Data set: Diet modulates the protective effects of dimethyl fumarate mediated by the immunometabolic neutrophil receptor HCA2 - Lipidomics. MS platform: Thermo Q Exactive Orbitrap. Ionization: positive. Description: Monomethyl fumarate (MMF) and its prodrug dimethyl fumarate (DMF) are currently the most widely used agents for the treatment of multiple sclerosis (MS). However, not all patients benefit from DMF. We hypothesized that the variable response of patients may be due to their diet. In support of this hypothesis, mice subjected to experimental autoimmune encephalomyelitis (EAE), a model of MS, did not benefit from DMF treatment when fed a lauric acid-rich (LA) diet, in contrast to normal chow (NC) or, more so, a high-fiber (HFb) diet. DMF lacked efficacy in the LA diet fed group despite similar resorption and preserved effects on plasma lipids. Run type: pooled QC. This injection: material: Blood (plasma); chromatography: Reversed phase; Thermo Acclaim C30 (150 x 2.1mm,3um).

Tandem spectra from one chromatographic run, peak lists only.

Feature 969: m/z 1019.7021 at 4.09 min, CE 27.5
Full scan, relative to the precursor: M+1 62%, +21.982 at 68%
[81.1026: 0.18, 91.9482: 0.34, 91.9541: 0.50, 104.1072: 1.00, 184.0747: 0.65, 307.3675: 0.23, 336.9488: 0.22]

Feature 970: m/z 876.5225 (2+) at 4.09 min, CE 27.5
[133.0853: 0.62, 295.7526: 0.87, 309.2807: 0.95, 388.5546: 1.00]

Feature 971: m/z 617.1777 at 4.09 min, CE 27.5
[77.9359: 0.15, 91.9527: 0.72, 97.9478: 0.16, 99.1360: 0.21, 115.9973: 0.17, 282.8432: 0.19, 558.1701: 0.20, 605.1833: 0.20, 617.1793: 1.00]

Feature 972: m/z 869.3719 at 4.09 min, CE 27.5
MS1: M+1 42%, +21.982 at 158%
[91.9503: 0.80, 104.1074: 1.00, 184.0736: 1.00, 309.2784: 0.48, 392.8398: 0.21, 462.2910: 0.23, 524.3714: 0.43]

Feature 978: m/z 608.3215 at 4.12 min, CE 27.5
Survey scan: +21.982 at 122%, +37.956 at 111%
[91.9501: 0.20, 100.1381: 0.08, 104.1072: 1.00, 184.0748: 0.20, 477.2336: 0.11]

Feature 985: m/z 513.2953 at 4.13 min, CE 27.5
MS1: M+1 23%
[91.9528: 0.56, 104.0402: 0.28, 154.8606: 0.31, 180.9661: 0.28, 428.7697: 0.36, 513.2972: 1.00]

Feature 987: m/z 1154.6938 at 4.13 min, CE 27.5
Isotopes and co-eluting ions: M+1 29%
[91.9478: 0.54, 91.9540: 0.90, 104.1078: 1.00, 139.0753: 0.22, 156.9569: 0.24, 266.8333: 0.26, 308.9249: 0.26, 418.3815: 0.30, 487.2831: 0.67, 512.1665: 0.28, 546.3564: 0.67, 1025.1857: 0.26]

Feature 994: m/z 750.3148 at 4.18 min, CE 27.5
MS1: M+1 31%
[59.0737: 0.21, 91.9490: 0.70, 91.9552: 0.42, 104.1075: 1.00, 120.1613: 0.21, 327.0582: 0.26, 342.3293: 0.31, 487.2825: 0.51, 546.3528: 0.53, 608.6646: 0.26]

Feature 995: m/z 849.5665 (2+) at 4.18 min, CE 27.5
[133.0860: 0.67, 163.3424: 0.51, 191.2601: 0.40, 210.6455: 0.54, 296.5703: 0.48, 311.2972: 1.00, 334.5399: 0.55, 382.5256: 0.61, 439.3311: 0.59, 465.2392: 0.86, 466.2404: 0.77, 487.2789: 0.66, 501.8149: 0.60, 516.6923: 0.61, 528.9996: 0.65, 547.3637: 1.00, 758.5725: 0.83, 1589.5018: 0.83]

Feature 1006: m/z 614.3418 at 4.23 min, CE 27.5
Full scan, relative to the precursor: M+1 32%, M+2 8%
[77.0565: 0.10, 91.9529: 0.32, 104.1074: 1.00, 134.1562: 0.13, 487.2817: 0.86, 528.3831: 0.13]

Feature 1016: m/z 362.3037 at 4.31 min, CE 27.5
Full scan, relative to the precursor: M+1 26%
[91.9521: 0.09, 160.1557: 0.06, 240.2592: 0.05, 254.0686: 0.06, 295.9057: 0.07, 362.3047: 1.00]

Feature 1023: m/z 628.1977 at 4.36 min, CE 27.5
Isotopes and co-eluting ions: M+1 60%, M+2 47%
[70.1021: 0.31, 91.9499: 1.00, 91.9552: 0.53, 104.1079: 0.99, 271.7935: 0.41, 362.1951: 0.42, 501.3000: 0.99, 613.9484: 0.40]

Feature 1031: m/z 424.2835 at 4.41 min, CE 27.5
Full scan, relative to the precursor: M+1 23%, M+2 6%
[54.9698: 0.38, 68.9035: 0.48, 91.9509: 1.00, 114.1504: 0.43, 146.8344: 0.47]

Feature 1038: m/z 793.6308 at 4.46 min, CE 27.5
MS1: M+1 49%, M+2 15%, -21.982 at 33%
[81.0188: 0.55, 87.0597: 0.23, 91.9506: 1.00, 119.9103: 0.23, 209.9664: 0.23, 250.1779: 0.50, 490.3680: 0.26, 540.2905: 0.26]

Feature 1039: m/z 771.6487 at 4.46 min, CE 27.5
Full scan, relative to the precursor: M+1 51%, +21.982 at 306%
[58.9733: 0.34, 62.8874: 0.34, 75.0052: 0.35, 91.9484: 0.53, 91.9536: 1.00, 121.0596: 0.39, 148.9172: 0.42, 181.0402: 0.44]

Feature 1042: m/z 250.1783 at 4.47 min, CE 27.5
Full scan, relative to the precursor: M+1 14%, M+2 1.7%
[59.9994: 0.01, 65.9261: 0.01, 91.9505: 0.02, 151.9542: 0.01, 250.1785: 1.00]

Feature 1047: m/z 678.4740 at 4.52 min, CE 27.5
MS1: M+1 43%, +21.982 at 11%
[86.0971: 0.03, 91.9481: 0.06, 91.9534: 0.07, 95.1273: 0.03, 184.0739: 1.00, 219.9154: 0.03, 297.8444: 0.03, 329.3381: 0.03]

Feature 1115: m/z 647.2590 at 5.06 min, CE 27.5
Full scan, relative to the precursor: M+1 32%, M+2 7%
[91.9510: 0.09, 142.9391: 0.36, 164.9211: 1.00, 232.9088: 0.46, 392.6922: 0.03, 487.4929: 0.03, 641.4373: 0.03]

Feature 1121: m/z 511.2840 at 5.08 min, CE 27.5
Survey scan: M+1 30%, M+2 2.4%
[91.9511: 0.41, 108.0111: 0.15, 142.9386: 1.00, 151.8969: 0.16, 187.9802: 0.17, 214.9573: 0.16, 263.7915: 0.19, 415.3996: 0.19]

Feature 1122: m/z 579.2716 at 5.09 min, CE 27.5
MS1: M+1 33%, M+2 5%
[91.9497: 0.17, 91.9544: 0.12, 142.9391: 0.26, 146.1783: 0.12, 147.0238: 0.11, 164.9210: 1.00, 184.0749: 0.17, 216.8109: 0.12, 233.2075: 0.14, 440.2903: 0.11, 476.5392: 0.12, 531.4158: 0.14]

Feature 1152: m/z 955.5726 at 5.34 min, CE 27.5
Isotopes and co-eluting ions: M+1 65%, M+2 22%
[89.0602: 0.31, 91.9495: 1.00, 186.1460: 0.25, 509.1322: 0.32, 590.9752: 0.37, 955.5628: 0.78]

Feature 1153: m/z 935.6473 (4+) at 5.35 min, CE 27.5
[309.2787: 1.00, 415.1730: 0.35, 526.1227: 0.38, 527.3051: 0.45, 528.3082: 0.59, 582.2448: 0.44, 676.3561: 0.48, 732.4304: 0.43, 824.2980: 0.44, 1098.2893: 0.42, 1602.0299: 0.45, 2809.8855: 0.50, 2876.7646: 0.60, 3263.9915: 0.54]

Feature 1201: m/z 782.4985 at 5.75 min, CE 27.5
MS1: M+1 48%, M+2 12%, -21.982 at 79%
[86.9442: 0.06, 91.9478: 0.04, 91.9530: 0.12, 97.0979: 0.04, 146.9828: 0.03, 184.0739: 0.30, 739.6768: 0.04, 779.9161: 0.05, 782.5001: 1.00]

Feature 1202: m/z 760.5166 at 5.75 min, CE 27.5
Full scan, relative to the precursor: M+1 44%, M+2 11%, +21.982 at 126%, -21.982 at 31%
[91.9512: 0.07, 148.0043: 1.00, 184.0739: 0.11, 395.2569: 0.05, 484.2479: 0.03, 502.2596: 0.19, 520.2715: 0.05, 559.3527: 0.02]

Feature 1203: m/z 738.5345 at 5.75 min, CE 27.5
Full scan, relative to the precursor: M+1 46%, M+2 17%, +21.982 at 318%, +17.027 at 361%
[89.8909: 0.34, 91.9504: 1.00, 98.1095: 0.35, 208.0267: 0.37, 278.2307: 0.40, 389.1213: 0.39, 467.6568: 0.40, 531.9531: 0.40, 537.5053: 0.50, 715.9031: 0.43]

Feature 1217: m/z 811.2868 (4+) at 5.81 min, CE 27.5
[258.8084: 0.10, 291.3912: 0.10, 307.5826: 0.10, 309.2788: 1.00, 310.2840: 0.20, 422.2301: 0.12, 597.1237: 0.15, 808.1057: 0.15, 1246.9569: 0.14, 2211.1946: 0.17]

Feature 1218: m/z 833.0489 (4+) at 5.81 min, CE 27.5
[293.8392: 0.14, 309.2796: 1.00, 310.2826: 0.17, 357.4787: 0.16, 552.7689: 0.16, 2173.1956: 0.21]

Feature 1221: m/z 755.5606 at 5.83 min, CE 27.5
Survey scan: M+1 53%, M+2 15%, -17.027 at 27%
[89.0600: 0.83, 91.9491: 1.00, 155.8877: 0.55, 212.9796: 0.55, 309.8334: 0.61, 549.6626: 0.61, 699.6888: 0.81]

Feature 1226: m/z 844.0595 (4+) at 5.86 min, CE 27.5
[233.1940: 0.13, 276.9919: 0.16, 294.5593: 0.14, 309.2799: 1.00, 310.2839: 0.27, 840.5004: 0.22, 2210.0015: 0.25, 2932.2830: 0.27, 3124.7861: 0.26]

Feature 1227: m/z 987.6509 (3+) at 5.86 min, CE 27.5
[309.2787: 1.00, 310.2836: 0.19, 329.2354: 0.21, 406.6092: 0.23, 447.8930: 0.22, 783.4951: 0.54, 1259.9985: 0.25, 1578.9210: 0.29]

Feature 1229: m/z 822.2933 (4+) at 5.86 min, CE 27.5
[309.2792: 1.00, 560.8082: 0.13, 1538.4421: 0.17, 1893.5916: 0.16, 2828.8152: 0.22]

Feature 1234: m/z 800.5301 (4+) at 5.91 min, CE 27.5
[259.9294: 0.08, 284.6185: 0.09, 301.7390: 0.09, 309.2797: 1.00, 310.2829: 0.20, 314.8808: 0.11, 386.7217: 0.11, 390.8584: 0.10, 670.6188: 0.15, 1992.5148: 0.15]

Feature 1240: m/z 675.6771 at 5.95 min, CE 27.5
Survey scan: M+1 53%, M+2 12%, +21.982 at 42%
[91.9509: 0.55, 184.0735: 1.00, 238.8174: 0.16, 592.1040: 0.20]

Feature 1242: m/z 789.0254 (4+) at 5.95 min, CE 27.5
[232.9377: 0.09, 258.2863: 0.10, 309.2791: 1.00, 425.2972: 0.11, 751.0111: 0.13, 1324.1665: 0.15]

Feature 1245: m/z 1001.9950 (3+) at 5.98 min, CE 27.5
[205.7381: 0.12, 215.8285: 0.11, 274.5862: 0.10, 309.2809: 1.00, 310.2858: 0.18, 333.8339: 0.15, 752.0122: 0.16, 836.8810: 0.18, 852.2042: 0.15, 972.6185: 0.16, 1245.1543: 0.15, 1259.0601: 0.16, 1305.6543: 0.19, 1530.4493: 0.15, 1705.1703: 0.17, 1860.0729: 0.19, 2396.8857: 0.20]

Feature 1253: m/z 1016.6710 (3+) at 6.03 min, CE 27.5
[216.2855: 0.08, 262.0034: 0.07, 281.7635: 0.09, 309.2795: 1.00, 310.2822: 0.17, 349.2754: 0.08, 378.4008: 0.12, 420.1208: 0.09, 455.6280: 0.12, 465.5325: 0.09, 2090.2009: 0.13]

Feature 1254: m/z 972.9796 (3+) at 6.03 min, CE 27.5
[271.7077: 0.09, 303.4052: 0.11, 309.2794: 1.00, 310.2825: 0.25, 321.8151: 0.10, 354.6000: 0.10, 355.5840: 0.09, 362.3557: 0.10, 549.8030: 0.16, 740.4246: 0.12, 1280.7034: 0.14, 1483.5581: 0.13, 2598.3032: 0.20, 2764.3999: 0.15]

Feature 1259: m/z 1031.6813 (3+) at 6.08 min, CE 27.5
[266.0407: 0.08, 279.1959: 0.07, 288.6932: 0.08, 309.2798: 1.00, 310.2832: 0.15, 394.9294: 0.08, 418.4293: 0.09, 639.2101: 0.11, 864.5784: 0.10, 870.6412: 0.11]

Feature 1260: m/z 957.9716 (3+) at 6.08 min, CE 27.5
[309.2796: 1.00, 524.5789: 0.13, 677.2703: 0.13, 782.4643: 0.14, 1268.2676: 0.14, 2806.4141: 0.18]

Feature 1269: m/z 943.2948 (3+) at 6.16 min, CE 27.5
[284.9204: 0.08, 288.9178: 0.09, 309.2798: 1.00, 310.2829: 0.21, 319.4356: 0.11, 423.7486: 0.12, 428.1582: 0.12, 432.8674: 0.11, 461.9585: 0.13, 799.3988: 0.14, 852.2463: 0.13, 1467.0222: 0.16]

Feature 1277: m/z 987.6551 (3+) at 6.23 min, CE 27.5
[217.1025: 0.07, 246.9987: 0.08, 309.2801: 1.00, 310.2838: 0.15, 311.2312: 0.08, 316.3688: 0.08, 424.0678: 0.08, 451.7645: 0.08, 946.3051: 0.10, 965.8184: 0.10, 1616.1494: 0.11, 1751.3746: 0.10]

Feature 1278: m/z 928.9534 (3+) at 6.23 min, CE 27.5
[243.2832: 0.07, 277.6308: 0.08, 309.2797: 1.00, 310.2829: 0.11, 341.1595: 0.09, 354.0525: 0.09, 690.3499: 0.09, 949.8718: 0.09, 1441.3561: 0.13, 2327.7654: 0.14, 2591.0125: 0.11, 2614.8660: 0.13]

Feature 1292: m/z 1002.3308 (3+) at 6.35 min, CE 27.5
[241.8331: 0.11, 283.2628: 0.09, 309.2802: 1.00, 511.1533: 0.13, 680.4284: 0.13, 845.0034: 0.14, 1681.4077: 0.16]

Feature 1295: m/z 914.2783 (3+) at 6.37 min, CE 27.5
[188.0345: 0.06, 191.8375: 0.07, 196.7857: 0.07, 206.0281: 0.07, 261.2254: 0.08, 264.2222: 0.09, 309.2798: 1.00, 442.0598: 0.11, 636.6463: 0.10, 930.3105: 0.12, 1783.6117: 0.13, 2465.1858: 0.14]

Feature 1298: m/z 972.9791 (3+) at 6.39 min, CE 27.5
[201.0600: 0.06, 211.0002: 0.08, 242.3794: 0.07, 309.2789: 1.00, 310.2843: 0.19, 942.4432: 0.11, 1465.0369: 0.10, 2050.8220: 0.11, 2335.4880: 0.14]

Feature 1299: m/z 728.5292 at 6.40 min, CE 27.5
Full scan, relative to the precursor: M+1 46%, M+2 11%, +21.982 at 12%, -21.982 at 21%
[60.0759: 0.08, 63.9436: 0.07, 68.9799: 0.07, 91.9528: 0.28, 119.0693: 0.08, 133.9267: 0.08, 184.0737: 0.74, 268.9265: 0.11, 346.2108: 0.11, 416.3083: 0.10, 561.2712: 0.10, 650.2775: 0.09, 728.5307: 1.00]

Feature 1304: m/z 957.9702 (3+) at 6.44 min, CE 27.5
[309.2800: 1.00, 310.2839: 0.11, 347.3828: 0.08, 548.5560: 0.08, 557.8383: 0.09, 561.4854: 0.11, 787.6468: 0.11, 987.2068: 0.11, 1385.7488: 0.10]

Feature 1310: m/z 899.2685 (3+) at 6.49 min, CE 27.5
[258.1975: 0.14, 278.3570: 0.15, 300.9550: 0.17, 309.2789: 1.00, 310.2853: 0.20, 317.6919: 0.16, 325.1872: 0.13, 503.2971: 0.18, 907.8079: 0.19, 978.2526: 0.19, 1468.4495: 0.20, 1512.1418: 0.20, 1593.1985: 0.27, 1960.5343: 0.26]

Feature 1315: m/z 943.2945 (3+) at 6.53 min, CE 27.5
[202.4521: 0.07, 207.5769: 0.07, 238.4397: 0.07, 309.2791: 1.00, 310.2838: 0.18, 460.1985: 0.11, 465.0559: 0.09, 606.5657: 0.09, 715.9543: 0.10, 914.6363: 0.10, 1967.0498: 0.12]

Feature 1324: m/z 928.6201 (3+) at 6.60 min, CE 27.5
[309.2805: 1.00, 310.2835: 0.17, 595.4087: 0.12, 985.3847: 0.12, 1561.5647: 0.14, 1925.2006: 0.14, 2249.0334: 0.14, 2299.6653: 0.14]

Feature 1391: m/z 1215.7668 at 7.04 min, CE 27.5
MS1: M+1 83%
[91.9535: 0.88, 165.7996: 0.20, 641.2845: 0.21, 793.8539: 0.19, 1048.5518: 0.20, 1160.7231: 0.19, 1215.7678: 1.00]

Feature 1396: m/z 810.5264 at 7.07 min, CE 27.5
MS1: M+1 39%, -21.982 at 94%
[91.9517: 0.73, 134.0861: 0.16, 184.0741: 1.00, 189.9433: 0.16, 257.7367: 0.16, 489.2918: 0.18, 810.5346: 0.74]

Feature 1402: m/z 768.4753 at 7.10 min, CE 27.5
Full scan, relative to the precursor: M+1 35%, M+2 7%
[59.9953: 0.07, 86.0968: 0.26, 91.9481: 0.17, 91.9534: 0.21, 94.9201: 0.09, 115.8630: 0.08, 146.9823: 1.00, 259.0936: 0.09, 262.8512: 0.09, 345.2755: 0.10, 416.3466: 0.10, 495.4428: 0.30, 517.4200: 0.51, 598.9557: 0.09, 603.3751: 0.09, 641.4125: 0.28, 700.4925: 0.22]

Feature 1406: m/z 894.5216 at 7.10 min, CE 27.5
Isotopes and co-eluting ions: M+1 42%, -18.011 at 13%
[72.0632: 0.12, 86.0968: 0.47, 91.9475: 0.26, 91.9537: 0.49, 109.0135: 0.13, 146.9822: 0.53, 147.8303: 0.13, 255.8743: 0.15, 329.9247: 0.15, 368.1224: 0.13, 643.4752: 1.00, 767.4678: 0.25]

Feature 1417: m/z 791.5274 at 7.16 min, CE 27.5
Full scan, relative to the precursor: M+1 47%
[62.0003: 0.04, 86.0967: 0.25, 91.9503: 0.25, 146.9830: 0.15, 203.7976: 0.04, 292.9777: 0.05, 351.8095: 0.04, 354.9085: 0.04, 391.0777: 0.04, 412.9270: 0.04, 444.3236: 0.04, 463.8114: 0.05, 479.2939: 0.04, 523.5886: 0.04, 533.3777: 0.05, 540.4769: 1.00, 664.4697: 0.55, 723.5417: 0.18]

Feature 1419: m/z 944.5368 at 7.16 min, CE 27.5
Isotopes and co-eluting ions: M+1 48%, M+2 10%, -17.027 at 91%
[86.0402: 0.15, 86.0968: 0.40, 91.9533: 0.34, 112.8838: 0.16, 146.9819: 0.38, 228.8832: 0.20, 284.2095: 0.19, 549.6789: 0.23, 693.4836: 1.00, 817.4675: 0.23]

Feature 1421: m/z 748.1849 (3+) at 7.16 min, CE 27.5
[157.7181: 0.07, 177.1121: 0.07, 184.0736: 0.56, 254.0094: 0.07, 271.1196: 0.08, 309.2794: 1.00, 310.2834: 0.22, 842.0439: 0.12, 1021.8876: 0.10, 1398.2471: 0.11, 1506.0833: 0.12, 1987.8768: 0.13, 2136.1865: 0.11, 2171.1880: 0.13]

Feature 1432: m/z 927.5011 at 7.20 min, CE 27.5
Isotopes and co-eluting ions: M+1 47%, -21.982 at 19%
[84.9328: 0.19, 91.9491: 0.42, 91.9550: 0.48, 202.1576: 0.25, 278.8281: 0.23, 444.0294: 0.24, 540.4742: 0.49, 561.9055: 0.24, 663.5062: 0.26, 664.4720: 1.00, 723.5425: 0.47]

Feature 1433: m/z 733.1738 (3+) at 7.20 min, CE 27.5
[154.7638: 0.07, 168.2180: 0.07, 172.0281: 0.07, 181.6487: 0.07, 184.0739: 0.09, 201.0814: 0.07, 309.2800: 1.00, 310.2822: 0.19, 414.6675: 0.11, 1054.0897: 0.13]

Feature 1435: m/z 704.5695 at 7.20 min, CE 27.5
[86.0967: 0.04, 184.0740: 1.00]

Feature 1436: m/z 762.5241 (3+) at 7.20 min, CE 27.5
[160.9794: 0.08, 184.0738: 0.18, 211.2659: 0.09, 216.4653: 0.11, 217.9252: 0.12, 219.6103: 0.10, 309.2792: 1.00, 310.2838: 0.19, 316.4291: 0.12, 425.6452: 0.13, 800.4274: 0.14, 1793.6405: 0.16, 1823.2632: 0.16]

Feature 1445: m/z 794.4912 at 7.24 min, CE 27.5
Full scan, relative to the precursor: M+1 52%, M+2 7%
[86.0968: 0.32, 91.9476: 0.24, 91.9537: 0.46, 119.0351: 0.13, 146.9824: 1.00, 241.9785: 0.13, 308.8179: 0.14, 353.3394: 0.15, 393.3974: 0.14, 520.2177: 0.17, 521.4601: 0.19, 543.4381: 0.76, 667.4268: 0.29, 726.5090: 0.21]

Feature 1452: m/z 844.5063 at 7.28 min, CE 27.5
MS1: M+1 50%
[65.9390: 0.05, 86.0967: 0.26, 91.9506: 0.24, 137.0367: 0.05, 146.9822: 0.45, 184.0748: 0.13, 593.4572: 1.00, 717.4411: 0.14, 776.5183: 0.17]

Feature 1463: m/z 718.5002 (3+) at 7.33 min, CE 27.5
[161.0790: 0.06, 172.6351: 0.07, 182.6775: 0.08, 184.0761: 0.07, 192.3989: 0.07, 195.0329: 0.07, 248.3972: 0.08, 309.2790: 1.00, 310.2841: 0.21, 323.7646: 0.10, 481.6996: 0.09, 490.4032: 0.10, 536.6019: 0.08, 810.1512: 0.13, 1348.0822: 0.12, 1507.7021: 0.11]

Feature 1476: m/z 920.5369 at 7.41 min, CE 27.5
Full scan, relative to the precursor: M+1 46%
[86.0968: 0.22, 91.9506: 0.12, 139.9352: 0.03, 146.9824: 0.38, 240.0972: 0.03, 306.0023: 0.03, 361.2739: 0.03, 489.2306: 0.03, 647.5056: 0.07, 669.4877: 1.00, 793.4828: 0.20, 852.5467: 0.10]

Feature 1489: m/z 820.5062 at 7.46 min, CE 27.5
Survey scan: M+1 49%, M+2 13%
[86.0966: 0.29, 88.0813: 0.03, 91.9490: 0.11, 91.9552: 0.07, 135.1195: 0.04, 146.9823: 1.00, 184.0747: 0.05, 303.2135: 0.04, 344.9477: 0.04, 465.2403: 0.05, 547.4754: 0.23, 569.4554: 0.87, 693.4487: 0.34, 712.6778: 0.03, 752.5223: 0.32, 761.4628: 0.04]

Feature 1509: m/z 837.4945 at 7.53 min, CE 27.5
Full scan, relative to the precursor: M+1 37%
[63.0631: 0.20, 66.0050: 0.24, 75.1076: 0.21, 87.1134: 0.24, 91.9481: 0.46, 91.9541: 0.68, 116.0967: 0.21, 146.9826: 1.00, 344.2410: 0.24, 569.4547: 0.69, 603.1459: 0.31, 752.5259: 0.43]

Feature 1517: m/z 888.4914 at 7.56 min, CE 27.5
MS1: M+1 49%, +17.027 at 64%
[86.0969: 0.46, 91.9478: 0.52, 91.9540: 0.90, 146.9823: 1.00, 190.8854: 0.25, 277.7191: 0.24, 366.9880: 0.24, 521.9802: 0.27, 569.4545: 0.81, 620.4735: 0.47, 693.4542: 0.48, 752.5233: 0.33, 780.4633: 0.29]

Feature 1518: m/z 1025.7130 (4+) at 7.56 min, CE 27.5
[309.2789: 1.00, 310.2838: 0.25, 357.5306: 0.15, 372.5984: 0.16, 731.1875: 0.20, 753.5294: 0.50, 869.8123: 0.18, 1700.7012: 0.21, 2020.1962: 0.23, 3026.0488: 0.22]

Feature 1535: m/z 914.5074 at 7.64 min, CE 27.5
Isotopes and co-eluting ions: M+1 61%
[86.0968: 0.28, 91.9478: 0.15, 91.9530: 0.51, 146.9822: 1.00, 378.7397: 0.17, 595.4727: 0.98, 646.4924: 0.20, 719.4550: 0.34, 745.4354: 0.14, 753.1605: 0.13, 756.9219: 0.14, 778.5332: 0.26, 900.1396: 0.17]

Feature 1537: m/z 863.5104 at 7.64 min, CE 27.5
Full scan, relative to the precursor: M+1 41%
[60.0136: 0.11, 86.0968: 0.41, 91.9530: 0.72, 102.8485: 0.13, 146.9822: 1.00, 306.9299: 0.13, 363.0251: 0.15, 573.4932: 0.20, 595.4689: 0.86, 713.2751: 0.17, 719.4630: 0.30, 726.5343: 0.16, 759.2206: 0.15, 777.9489: 0.18]

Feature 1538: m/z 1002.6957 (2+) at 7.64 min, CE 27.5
[208.7708: 0.10, 309.2795: 1.00, 456.3336: 0.13, 459.1458: 0.13, 461.3846: 0.14, 1183.5472: 0.20, 1347.4822: 0.21, 1710.5200: 0.16, 1740.8535: 0.15]

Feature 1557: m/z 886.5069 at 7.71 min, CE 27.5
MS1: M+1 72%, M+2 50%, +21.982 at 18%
[64.0886: 0.08, 86.0967: 0.31, 91.9513: 0.35, 116.8468: 0.09, 146.9720: 0.09, 146.9823: 0.49, 191.8932: 0.09, 224.0133: 0.09, 228.0155: 0.12, 436.9884: 0.10, 600.4622: 0.09, 623.5039: 0.15, 645.4863: 1.00, 769.4700: 0.21, 830.2847: 0.12]

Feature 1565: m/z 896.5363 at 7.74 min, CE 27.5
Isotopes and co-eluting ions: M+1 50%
[86.0967: 0.25, 146.9823: 0.47, 337.2739: 0.05, 489.2395: 0.03, 623.5042: 0.08, 645.4879: 1.00, 769.4805: 0.23, 828.5518: 0.14]
